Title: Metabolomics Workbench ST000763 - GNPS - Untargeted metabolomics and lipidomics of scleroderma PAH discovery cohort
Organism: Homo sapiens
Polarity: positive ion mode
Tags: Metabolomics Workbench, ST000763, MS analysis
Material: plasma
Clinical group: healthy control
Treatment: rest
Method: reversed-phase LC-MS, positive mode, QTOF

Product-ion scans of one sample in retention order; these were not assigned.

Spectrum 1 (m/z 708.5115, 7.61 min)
- 439.2051: 4
- 495.2679: 14
- 551.3294: 26
- 607.3881: 32
- 663.4573: 63
- 667.2359: 20
- 667.2794: 4
- 708.5076: 100

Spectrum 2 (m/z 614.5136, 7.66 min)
- 55.0675: 2
- 83.0881: 4
- 100.1127: 23
- 177.1202: 2
- 281.0156: 15
- 429.2451: 11
- 563.3474: 5
- 563.3726: 2
- 579.3840: 21
- 614.5140: 100

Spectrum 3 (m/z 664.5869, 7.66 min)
- 264.2718: 4
- 281.2946: 14
- 282.2806: 10
- 299.3029: 9
- 309.2822: 5
- 309.3301: 4
- 310.3074: 15
- 327.3399: 11
- 439.1961: 7
- 440.2053: 8
- 495.2628: 9
- 496.2651: 26
- 551.3397: 9
- 552.3291: 22
- 565.5667: 100
- 608.3996: 28
- 616.6209: 3
- 628.6143: 6
- 629.5391: 32
- 646.5490: 3
- 646.6182: 36
- 647.5463: 7

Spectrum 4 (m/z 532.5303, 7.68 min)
- 89.0605: 9
- 115.0217: 4
- 143.0176: 21
- 151.0964: 40
- 329.2148: 37
- 333.3021: 12
- 449.2888: 4
- 515.3441: 3
- 515.3585: 4
- 515.4180: 87
- 532.5328: 100

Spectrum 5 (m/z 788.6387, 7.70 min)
- 125.0001: 4
- 184.0734: 100
- 185.0767: 30
- 770.6635: 11
- 786.1507: 6

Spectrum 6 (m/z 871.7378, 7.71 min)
- 184.0731: 14
- 813.6853: 100
- 871.7374: 19

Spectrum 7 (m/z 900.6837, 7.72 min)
- 184.0727: 14
- 813.6860: 28
- 900.6824: 100

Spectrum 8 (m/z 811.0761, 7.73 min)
- 184.0730: 26
- 626.5808: 7
- 626.5964: 3
- 627.5852: 67
- 630.6106: 3
- 750.5712: 17
- 751.5814: 100
- 752.5975: 5
- 786.6066: 7
- 808.0358: 3
- 808.5715: 7
- 808.5970: 5

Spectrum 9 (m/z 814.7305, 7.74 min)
- 125.0002: 6
- 184.0731: 100
- 185.0760: 39
- 796.6794: 19
- 812.0873: 8

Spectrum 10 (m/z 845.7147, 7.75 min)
- 184.0732: 18
- 787.6689: 100
- 845.7198: 27

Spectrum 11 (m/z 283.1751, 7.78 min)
- 84.0802: 17
- 102.9682: 37
- 114.9623: 100
- 127.0892: 11
- 139.0179: 16
- 141.0695: 8
- 162.9913: 28
- 163.0258: 48
- 171.0227: 36
- 181.0600: 9
- 182.0551: 10
- 182.0779: 8
- 196.1490: 17
- 200.1048: 12
- 200.1353: 11
- 223.0886: 17
- 223.1187: 10
- 227.0880: 25
- 241.1244: 9
- 241.1676: 25
- 248.1207: 8
- 283.1783: 30

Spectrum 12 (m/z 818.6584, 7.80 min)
- 184.0735: 12
- 185.0774: 1
- 186.0788: 1
- 760.5840: 30
- 762.5963: 3
- 818.6570: 100

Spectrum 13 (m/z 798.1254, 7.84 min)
- 184.0756: 64
- 760.5669: 13
- 760.5845: 100
- 779.6534: 53
- 782.5715: 86
- 798.1325: 54

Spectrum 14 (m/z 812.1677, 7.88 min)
- 184.0732: 100
- 264.2702: 7
- 265.2728: 6
- 626.5834: 7
- 628.6014: 21
- 631.6221: 31
- 652.6095: 7
- 750.5877: 9
- 751.5468: 7
- 752.5872: 28
- 753.5333: 7
- 776.5914: 10
- 787.6306: 6
- 787.6646: 33
- 788.6014: 7
- 788.6719: 21
- 793.6743: 43
- 794.6606: 8
- 809.6510: 39
- 810.5948: 8
- 810.6519: 45
- 812.1602: 50

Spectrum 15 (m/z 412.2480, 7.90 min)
- 83.0866: 15
- 88.1127: 2
- 100.1144: 60
- 395.3839: 4
- 412.2508: 100

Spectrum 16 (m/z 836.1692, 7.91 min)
- 652.6002: 77
- 653.6025: 12
- 776.5914: 100
- 777.5975: 18
- 836.1674: 22

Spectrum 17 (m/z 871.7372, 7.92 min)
- 184.0729: 14
- 813.6852: 100
- 871.7361: 19

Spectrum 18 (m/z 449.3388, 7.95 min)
- 59.0636: 48
- 350.3451: 9
- 366.1630: 2
- 366.2468: 2
- 407.1971: 2
- 419.3323: 8
- 431.3347: 8
- 449.3393: 100

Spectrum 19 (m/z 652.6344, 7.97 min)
- 59.0633: 16
- 88.1129: 1
- 236.2410: 3
- 268.2627: 1
- 355.3306: 6
- 379.2951: 1
- 534.5593: 1
- 535.5126: 1
- 535.5403: 3
- 553.5590: 2
- 553.5823: 7
- 576.5643: 6
- 617.5648: 13
- 634.5984: 3
- 634.6428: 5
- 635.5987: 2
- 652.6335: 100

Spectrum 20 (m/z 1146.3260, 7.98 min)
- 221.0865: 1
- 267.0030: 3
- 281.0511: 5
- 341.0058: 1
- 341.0227: 4
- 355.0700: 17
- 371.1025: 19
- 429.0915: 14
- 445.0984: 1
- 445.1214: 11
- 503.0998: 1
- 823.6747: 1
- 835.6670: 1
- 835.6849: 3
- 836.6628: 4
- 850.6881: 1
- 873.1923: 2
- 1111.2830: 3
- 1111.3009: 6
- 1111.3315: 1
- 1142.6718: 2
- 1146.3363: 100

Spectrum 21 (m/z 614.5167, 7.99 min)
- 100.1134: 17
- 252.9877: 3
- 267.0058: 1
- 281.0073: 2
- 281.0225: 1
- 309.0844: 1
- 312.2587: 1
- 313.2821: 2
- 314.2834: 2
- 315.2851: 2
- 341.2709: 2
- 341.3098: 1
- 342.3112: 4
- 549.3351: 2
- 563.3459: 1
- 579.3728: 4
- 579.5212: 24
- 597.3701: 6
- 597.4515: 3
- 597.5280: 5
- 612.5563: 2
- 614.5136: 100

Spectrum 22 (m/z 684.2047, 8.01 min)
- 147.0627: 1
- 207.0341: 2
- 221.0841: 5
- 266.9978: 2
- 281.0526: 3
- 295.1016: 1
- 324.9855: 1
- 341.0174: 16
- 355.0701: 11
- 400.9837: 2
- 429.0875: 24
- 474.9994: 1
- 489.0541: 1
- 682.0108: 1
- 684.2014: 100

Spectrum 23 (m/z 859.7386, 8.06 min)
- 184.0729: 17
- 801.6849: 100
- 859.7328: 40

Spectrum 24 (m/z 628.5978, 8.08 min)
- 250.2514: 4
- 262.2531: 27
- 264.2694: 13
- 280.2615: 6
- 282.2782: 3
- 340.2952: 1
- 593.5432: 4
- 598.5829: 1
- 610.5831: 5
- 610.6096: 3
- 628.6051: 100

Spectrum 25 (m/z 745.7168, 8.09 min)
- 184.0723: 3
- 262.2532: 13
- 264.2672: 7
- 610.5906: 10
- 628.6025: 100
- 646.6134: 38
- 745.7122: 33

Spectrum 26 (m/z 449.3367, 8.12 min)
- 59.0629: 71
- 88.1123: 2
- 350.3372: 4
- 366.2356: 4
- 428.8230: 4
- 449.3398: 100

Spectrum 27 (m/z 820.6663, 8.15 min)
- 184.0727: 6
- 185.0793: 1
- 637.6362: 1
- 700.4901: 1
- 760.6096: 1
- 761.5450: 2
- 761.6197: 2
- 762.5950: 18
- 785.6666: 1
- 802.7087: 1
- 820.6656: 100

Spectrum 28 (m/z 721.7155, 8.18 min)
- 59.0631: 4
- 88.1126: 17
- 100.1139: 3
- 184.0736: 7
- 250.2539: 4
- 264.2639: 2
- 282.2819: 2
- 369.3573: 4
- 370.3514: 9
- 451.2132: 2
- 579.5452: 2
- 580.5404: 51
- 598.5912: 5
- 604.6052: 18
- 616.6021: 35
- 622.6086: 37
- 634.6161: 19
- 648.6264: 3
- 719.2047: 2
- 721.7166: 100

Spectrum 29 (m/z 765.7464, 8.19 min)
- 184.0734: 3
- 282.2779: 5
- 579.5298: 4
- 580.5379: 34
- 630.6099: 4
- 648.6283: 32
- 666.6399: 100
- 765.7411: 28

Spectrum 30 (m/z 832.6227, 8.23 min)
- 184.0736: 9
- 185.0793: 1
- 363.3599: 1
- 385.2736: 10
- 448.3564: 7
- 508.2757: 1
- 627.5351: 1
- 649.5095: 3
- 691.5952: 4
- 773.4977: 2
- 773.5433: 1
- 774.5517: 1
- 774.6252: 2
- 774.6535: 2
- 789.5701: 1
- 815.6788: 1
- 825.6952: 1
- 826.6674: 2
- 827.5541: 1
- 827.7014: 2
- 830.0530: 1
- 832.6138: 100
